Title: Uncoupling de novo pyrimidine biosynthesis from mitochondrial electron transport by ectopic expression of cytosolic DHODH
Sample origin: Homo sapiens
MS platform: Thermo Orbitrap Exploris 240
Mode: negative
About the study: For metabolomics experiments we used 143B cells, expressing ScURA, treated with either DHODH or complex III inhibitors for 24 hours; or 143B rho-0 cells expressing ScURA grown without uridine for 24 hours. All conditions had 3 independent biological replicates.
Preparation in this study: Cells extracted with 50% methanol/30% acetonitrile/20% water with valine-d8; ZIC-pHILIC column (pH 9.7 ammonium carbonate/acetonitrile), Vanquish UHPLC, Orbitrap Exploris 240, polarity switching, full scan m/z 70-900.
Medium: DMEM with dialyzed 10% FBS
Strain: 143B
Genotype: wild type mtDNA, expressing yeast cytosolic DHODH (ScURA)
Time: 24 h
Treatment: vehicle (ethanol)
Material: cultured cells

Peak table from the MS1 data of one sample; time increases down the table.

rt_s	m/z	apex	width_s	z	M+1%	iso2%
201	213.150	1.7e5	8	-	-	-
202	91.029	2.6e5	10	-	-	-
203	269.248	2.7e5	8	-	-	-
205	281.161	2.0e5	18	-	-	-
206	90.028	1.1e6	19	-	-	-
206	190.010	3.2e5	8	-	-	-
206	168.050	1.8e5	11	-	-	-
207	61.000	6.1e5	7	-	-	-
208	285.271	2.7e5	12	-	-	-
209	238.128	1.6e5	10	-	-	-
209	185.155	1.6e5	9	-	-	-
209	221.155	1.3e5	6	-	-	-
210	101.024	4.2e5	18	-	-	-
211	131.071	1.9e5	25	-	-	-
212	60.009	2.2e5	42	-	-	-
212	165.041	2.1e5	9	-	-	-
213	60.987	4.4e5	5	-	-	-
213	339.199	2.2e5	11	-	-	-
213	315.096	2.0e5	16	-	-	-
213	61.005	1.9e5	11	-	-	-
214	204.064	3.7e5	7	-	-	-
214	355.187	1.5e5	22	-	-	-
215	116.929	4.5e5	4	-	-	-
216	61.000	6.1e5	7	-	-	-
216	351.132	1.8e5	9	-	-	-
216	146.025	1.4e5	6	-	-	-
217	249.049	2.5e5	11	-	-	-
218	306.058	2.2e5	11	-	-	-
219	147.045	7.2e5	17	-	-	-
220	165.075	1.4e6	14	1	8	-
220	135.066	2.9e5	10	-	-	-
220	157.087	2.6e5	25	-	-	-
220	235.121	1.5e5	16	-	-	-
221	61.000	6.5e5	9	-	-	-
221	63.993	1.6e5	7	-	-	-
222	237.091	2.3e5	26	-	-	-
222	143.108	2.2e5	37	-	-	-
222	229.083	1.6e5	11	-	-	-
222	218.086	1.1e5	7	-	-	-
223	112.986	1.4e6	9	-	-	-
223	273.076	6.1e5	10	-	-	-
223	226.862	4.7e5	33	-	-	-
223	213.150	1.4e5	4	-	-	-
225	169.123	1.5e5	7	-	-	-
226	60.986	6.2e5	6	-	-	-
226	116.929	1.1e5	6	-	-	-
226	185.155	1.5e5	13	-	-	-
226	299.026	1.5e5	7	-	-	-
227	60.991	1.2e6	7	-	-	-
227	61.000	5.3e5	8	-	-	-
227	91.040	3.7e5	15	-	-	-
227	100.986	1.7e5	17	-	-	-
227	166.994	1.4e5	9	-	-	-
227	102.056	1.3e5	10	-	-	-
228	199.170	5.8e5	105	-	-	-
228	364.037	2.5e5	12	-	-	-
228	281.161	2.0e5	15	-	-	-
230	213.013	8.8e5	40	-	-	-
231	226.864	3.6e5	7	-	-	-
232	167.058	1.4e5	14	-	-	-
232	515.062	1.3e5	8	-	-	-
235	285.271	1.8e5	23	-	-	-
235	228.205	1.2e5	11	-	-	-
236	131.071	1.5e5	9	-	-	-
237	227.961	1.1e6	5	-	-	-
237	60.986	5.3e5	14	-	-	-
237	213.186	1.6e5	26	-	-	-
238	129.032	1.5e5	6	-	-	-
239	146.046	6.0e5	5	-	-	-
241	339.122	1.2e6	30	-	-	-
241	430.084	9.0e5	21	-	-	-
241	185.155	1.8e5	11	-	-	-
241	199.000	1.5e5	7	-	-	-
241	295.034	3.1e5	21	-	-	-
242	581.109	3.2e5	18	-	-	-
242	199.134	2.2e5	27	-	-	-
243	280.063	3.8e5	21	-	-	-
243	368.107	2.2e5	18	-	-	-
243	340.126	2.1e5	11	-	-	-
243	121.030	1.3e5	16	-	-	-
243	446.058	1.2e5	8	-	-	-
244	247.994	1.7e5	23	-	-	-
245	641.172	2.7e5	24	-	-	-
245	115.076	2.5e5	27	-	-	-
245	430.993	2.2e5	50	-	-	-
245	237.134	2.2e5	39	-	-	-
245	129.019	2.1e5	21	-	-	-
246	257.078	6.3e5	19	-	-	-
246	89.043	2.4e5	24	-	-	-
246	302.001	1.8e5	22	-	-	-
246	299.026	1.6e5	19	-	-	-
247	490.147	5.0e5	25	-	-	-
247	226.865	3.0e5	12	-	-	-
248	140.986	2.6e5	8	-	-	-
249	301.042	3.5e5	29	-	-	-
249	431.088	1.7e5	11	-	-	-
250	60.999	4.1e5	12	-	-	-
251	112.986	1.4e6	14	-	-	-
254	190.010	3.8e5	11	-	-	-
254	166.994	1.6e5	7	-	-	-
255	155.010	7.3e5	20	-	-	-
255	111.020	3.4e5	14	-	-	-
255	165.041	2.7e5	20	-	-	-
256	208.028	9.6e5	21	-	-	-
256	150.017	4.7e5	35	-	-	-
257	297.070	2.1e5	10	-	-	-
257	171.066	2.1e5	9	-	-	-
257	74.025	2.0e5	43	-	-	-
258	339.199	2.5e5	23	-	-	-
258	213.186	2.1e5	15	-	-	-
260	317.079	2.6e5	43	-	-	-
261	641.091	1.5e5	6	-	-	-
262	163.062	3.8e5	23	-	-	-
262	285.271	2.1e5	24	-	-	-
263	187.072	8.1e5	22	-	-	-
263	61.000	5.5e5	5	-	-	-
263	269.249	2.0e5	42	-	-	-
263	173.082	1.8e5	14	-	-	-
263	185.082	1.7e5	9	-	-	-
263	60.968	1.7e5	7	-	-	-
264	71.014	3.1e5	32	-	-	-
264	231.023	2.4e5	18	-	-	-
264	100.986	1.3e5	10	-	-	-
264	72.993	1.2e5	9	-	-	-
265	115.004	9.6e5	17	-	-	-
265	60.009	2.6e5	111	-	-	-
265	281.161	1.8e5	20	-	-	-
265	410.986	1.0e5	7	-	-	-
266	147.049	2.4e5	18	-	-	-
267	60.987	4.1e5	7	-	-	-
267	89.043	2.5e5	22	-	-	-
267	102.064	1.4e5	15	-	-	-
268	75.009	6.1e5	13	-	-	-
268	166.994	1.3e5	7	-	-	-
268	311.169	1.4e5	10	-	-	-
269	167.058	1.7e5	19	-	-	-
270	124.991	2.6e5	25	-	-	-
270	116.035	2.1e5	26	-	-	-
270	165.041	1.5e5	7	-	-	-
272	182.964	6.8e5	60	-	-	-
272	60.987	5.3e5	10	-	-	-
272	293.176	3.4e5	49	-	-	-
272	299.026	1.4e5	7	-	-	-
273	60.981	2.4e5	34	-	-	-
274	339.199	1.6e5	17	-	-	-
275	206.047	2.7e5	28	-	-	-
275	205.160	2.6e5	32	-	-	-
275	199.000	2.5e5	24	-	-	-
276	170.080	1.6e5	6	-	-	-
276	146.025	1.4e5	11	-	-	-
278	60.995	9.7e5	6	-	-	-
278	60.986	5.9e5	8	-	-	-
279	167.035	2.3e5	21	-	-	-
280	165.019	9.8e4	6	-	-	-
281	224.166	1.5e5	7	-	-	-
281	178.903	1.2e5	8	-	-	-
281	269.249	2.4e5	25	-	-	-
282	238.128	2.3e5	46	-	-	-
282	221.155	1.6e5	10	-	-	-
283	199.134	2.9e5	8	-	-	-
284	116.929	6.4e5	5	-	-	-
285	115.076	2.2e5	25	-	-	-
285	169.098	2.1e5	18	-	-	-
286	61.000	7.1e5	3	-	-	-
286	430.993	2.0e5	21	-	-	-
287	60.995	1.1e6	5	-	-	-
287	150.040	2.0e5	19	-	-	-
287	256.241	1.6e5	9	-	-	-
287	273.076	1.2e5	7	-	-	-
288	185.082	9.2e4	7	-	-	-
289	100.986	2.2e5	32	-	-	-
289	272.019	1.7e5	20	-	-	-
290	171.139	5.5e5	29	-	-	-
290	255.224	1.6e5	26	-	-	-
291	322.009	2.8e5	19	-	-	-
291	167.058	1.6e5	23	-	-	-
292	224.166	1.7e5	13	-	-	-
292	185.112	1.4e5	9	-	-	-
292	223.028	1.2e5	7	-	-	-
292	311.168	1.2e5	7	-	-	-
293	188.036	3.9e5	15	-	-	-
294	319.077	6.1e5	15	-	-	-
294	233.021	4.3e5	18	-	-	-
294	337.087	2.5e5	10	-	-	-
294	271.228	2.1e5	48	-	-	-
294	129.019	1.6e5	9	-	-	-
295	355.187	1.9e5	6	-	-	-
296	359.131	1.1e5	4	-	-	-
297	256.094	4.3e5	25	-	-	-
297	199.134	1.5e5	6	-	-	-
297	63.809	8.6e4	8	-	-	-
298	60.999	5.1e5	7	-	-	-
299	185.082	1.7e5	7	-	-	-
299	102.056	1.4e5	8	-	-	-
300	237.134	2.1e5	21	-	-	-
300	238.128	1.5e5	16	-	-	-
301	281.161	1.9e5	8	-	-	-
301	254.221	1.6e5	7	-	-	-
301	121.029	1.2e5	11	-	-	-
303	60.986	6.5e5	19	-	-	-
303	430.993	1.7e5	13	-	-	-
304	115.004	4.3e5	21	-	-	-
307	91.022	8.1e5	171	-	-	-
307	116.929	2.3e5	11	-	-	-
308	146.046	1.6e5	12	-	-	-
308	171.066	1.2e6	39	-	-	-
308	170.997	3.0e5	35	-	-	-
308	165.041	2.5e5	34	-	-	-
308	192.034	2.1e5	13	-	-	-
309	640.242	3.1e5	8	-	-	-
309	283.078	3.0e5	30	-	-	-
309	129.092	1.6e5	12	-	-	-
310	415.173	2.8e5	12	-	-	-
311	76.970	1.5e5	10	-	-	-
312	407.172	3.2e5	11	-	-	-
312	285.271	2.2e5	36	-	-	-
312	100.986	1.8e5	6	-	-	-
312	331.029	1.7e5	13	-	-	-
313	429.154	7.8e5	14	1	23	-
313	60.986	6.4e5	11	-	-	-
313	288.060	2.7e5	19	-	-	-
314	265.057	3.7e5	16	-	-	-
314	213.186	2.2e5	32	-	-	-
314	102.056	1.7e5	13	-	-	-
314	273.076	1.7e5	12	-	-	-
315	237.134	2.4e5	8	-	-	-
316	101.061	1.5e6	21	-	-	-
316	85.029	3.4e5	10	-	-	-
317	225.065	9.8e5	19	-	-	-
317	414.170	7.5e5	19	-	-	-
317	89.043	2.0e5	17	-	-	-
318	182.964	6.3e5	66	-	-	-
318	392.125	2.8e5	15	-	-	-
319	255.237	3.1e5	10	-	-	-
319	131.071	1.6e5	13	-	-	-
320	205.160	2.4e5	43	-	-	-
320	311.168	1.4e5	7	-	-	-
320	166.994	1.4e5	7	-	-	-
323	430.993	1.9e5	18	-	-	-
323	299.026	1.5e5	7	-	-	-
324	172.070	1.5e5	13	-	-	-
325	61.000	6.7e5	7	-	-	-
326	60.995	1.1e6	4	-	-	-
326	60.986	5.3e5	7	-	-	-
326	116.929	3.3e5	11	-	-	-
326	102.064	1.2e5	14	-	-	-
326	273.076	1.2e5	9	-	-	-
327	61.004	2.5e5	37	-	-	-
328	224.166	1.7e5	9	-	-	-
328	283.258	1.5e5	7	-	-	-
329	178.903	1.8e5	12	-	-	-
330	129.056	3.2e5	14	-	-	-
331	167.058	2.2e5	22	-	-	-
331	187.098	1.6e5	10	-	-	-
332	221.155	1.8e5	15	-	-	-
334	61.000	6.5e5	7	-	-	-
334	63.809	1.2e5	29	-	-	-
335	146.025	1.1e5	7	-	-	-
336	226.865	3.7e5	10	-	-	-
336	76.970	3.1e5	31	-	-	-
336	122.968	1.9e5	12	-	-	-
336	296.074	1.6e5	13	-	-	-
336	72.993	1.2e5	11	-	-	-
336	115.076	1.6e5	12	-	-	-
337	235.121	3.2e5	6	-	-	-
337	60.968	1.5e5	20	-	-	-
338	185.155	2.1e5	46	-	-	-
338	192.034	1.5e5	9	-	-	-
339	250.037	1.1e5	9	-	-	-
340	377.141	1.7e5	20	-	-	-
341	128.997	2.9e5	22	-	-	-
341	224.166	2.0e5	7	-	-	-
341	256.241	1.6e5	7	-	-	-
341	641.091	1.1e5	6	-	-	-
342	226.862	4.6e5	23	-	-	-
342	237.134	2.7e5	29	-	-	-
342	199.000	2.4e5	29	-	-	-
342	184.961	2.3e5	35	-	-	-
342	228.205	1.4e5	7	-	-	-
343	135.030	9.2e5	29	-	-	-
343	74.025	1.9e5	6	-	-	-
343	213.150	1.6e5	6	-	-	-
344	172.958	2.5e5	8	-	-	-
344	290.029	1.7e5	9	-	-	-
344	292.005	1.4e5	9	-	-	-
345	60.999	5.9e5	5	-	-	-
345	143.108	2.6e5	26	-	-	-
345	100.986	2.3e5	35	-	-	-
345	165.041	1.9e5	55	-	-	-
345	168.050	1.9e5	22	-	-	-
346	206.047	3.4e5	26	-	-	-
346	281.161	1.7e5	17	-	-	-
347	89.043	1.8e5	16	-	-	-
347	163.896	1.6e5	11	-	-	-
347	80.012	1.1e5	9	-	-	-
348	78.919	1.1e6	27	-	-	-
348	80.917	1.1e6	26	-	-	-
348	226.865	3.3e5	6	-	-	-
348	140.919	3.2e5	15	-	-	-
348	300.009	1.4e5	11	-	-	-
350	142.917	3.4e5	15	-	-	-
350	213.150	1.4e5	16	-	-	-
350	290.007	1.7e5	11	-	-	-
351	165.894	1.9e5	11	-	-	-
352	98.967	3.2e5	3	-	-	-
352	166.994	1.5e5	16	-	-	-
352	182.825	1.4e5	7	-	-	-
353	254.882	1.9e5	20	-	-	-
353	224.013	1.7e5	6	-	-	-
353	221.155	1.4e5	7	-	-	-
354	114.056	1.4e6	8	-	-	-
354	119.947	1.9e5	11	-	-	-
354	194.906	1.6e5	10	-	-	-
355	60.991	6.8e5	9	-	-	-
355	113.024	1.4e5	8	-	-	-
355	102.064	1.4e5	8	-	-	-
357	71.014	1.8e5	23	-	-	-
359	205.083	1.9e5	14	-	-	-
359	299.026	9.5e4	8	-	-	-
360	134.895	1.1e6	8	-	-	-
360	136.892	3.9e5	6	-	-	-
360	285.271	2.6e5	20	-	-	-
360	143.108	2.2e5	15	-	-	-
360	61.004	1.5e5	18	-	-	-
361	237.124	1.5e6	30	-	-	-
361	115.076	1.9e5	7	-	-	-
361	102.056	1.9e5	22	-	-	-
361	213.186	1.6e5	28	-	-	-
361	329.153	1.5e5	15	-	-	-
361	374.115	1.2e5	8	-	-	-
362	226.865	3.5e5	12	-	-	-
362	246.110	2.9e5	13	-	-	-
362	430.993	1.8e5	9	-	-	-
362	258.056	1.4e5	10	-	-	-
363	256.059	3.2e5	12	-	-	-
363	255.224	2.0e5	6	-	-	-
363	92.928	9.7e5	9	-	-	-
363	208.934	7.4e5	6	-	-	-
363	192.034	2.5e5	12	-	-	-
363	268.801	1.8e5	11	-	-	-
363	325.184	1.4e5	22	-	-	-
363	114.020	1.3e5	12	-	-	-
364	304.016	2.9e5	20	-	-	-
364	330.166	2.5e5	13	-	-	-
364	363.971	2.4e5	13	-	-	-
364	76.970	1.7e5	20	-	-	-
364	187.061	1.6e5	9	-	-	-
364	242.103	1.6e5	22	-	-	-
364	421.930	1.4e5	16	-	-	-
365	188.093	7.6e5	9	-	-	-
365	328.169	7.1e5	15	-	-	-
365	312.908	3.2e5	11	-	-	-
365	238.128	2.6e5	11	-	-	-
365	224.166	2.1e5	16	-	-	-
365	152.884	1.8e5	10	-	-	-
365	144.866	1.3e5	25	-	-	-
365	129.019	1.0e5	13	-	-	-
366	132.946	3.8e5	26	-	-	-
366	306.013	3.5e5	11	-	-	-
366	273.101	2.8e5	17	-	-	-
366	330.919	2.8e5	12	-	-	-
366	377.085	2.6e5	16	-	-	-
366	361.974	2.0e5	23	-	-	-
366	78.959	2.0e5	29	-	-	-
366	136.878	1.8e5	8	-	-	-
366	134.943	1.7e5	20	-	-	-
366	270.216	1.6e5	30	-	-	-
366	131.071	1.1e5	9	-	-	-
366	332.916	1.0e5	9	-	-	-
367	169.098	5.8e5	21	-	-	-
367	163.840	5.3e5	7	-	-	-
367	247.061	2.6e5	30	-	-	-
367	292.005	1.6e5	14	-	-	-
367	270.798	1.2e5	8	-	-	-
367	145.062	9.8e4	8	-	-	-
368	573.115	6.4e5	7	-	-	-
368	174.947	2.7e5	8	-	-	-
368	146.863	1.8e5	16	-	-	-
368	138.875	1.8e5	11	-	-	-
368	121.030	1.4e5	9	-	-	-
369	164.840	7.3e5	20	-	-	-
369	187.109	2.9e5	10	-	-	-
369	187.098	2.9e5	16	-	-	-
369	259.130	2.4e5	8	-	-	-
369	168.832	2.1e5	11	-	-	-
369	297.981	1.9e5	13	-	-	-
369	346.890	1.6e5	12	-	-	-
370	376.118	4.8e5	8	-	-	-
370	60.999	4.7e5	8	-	-	-
370	178.054	2.1e5	27	-	-	-
370	451.109	1.9e5	8	-	-	-
371	286.912	3.6e5	12	-	-	-
371	210.932	3.3e5	11	-	-	-
371	61.001	1.5e5	19	-	-	-
371	198.809	1.5e5	16	-	-	-
371	129.092	1.1e5	5	-	-	-
371	119.947	9.1e4	6	-	-	-
372	94.925	1.4e6	31	-	-	-
372	248.054	1.2e6	27	-	-	-
373	290.088	1.1e5	7	-	-	-
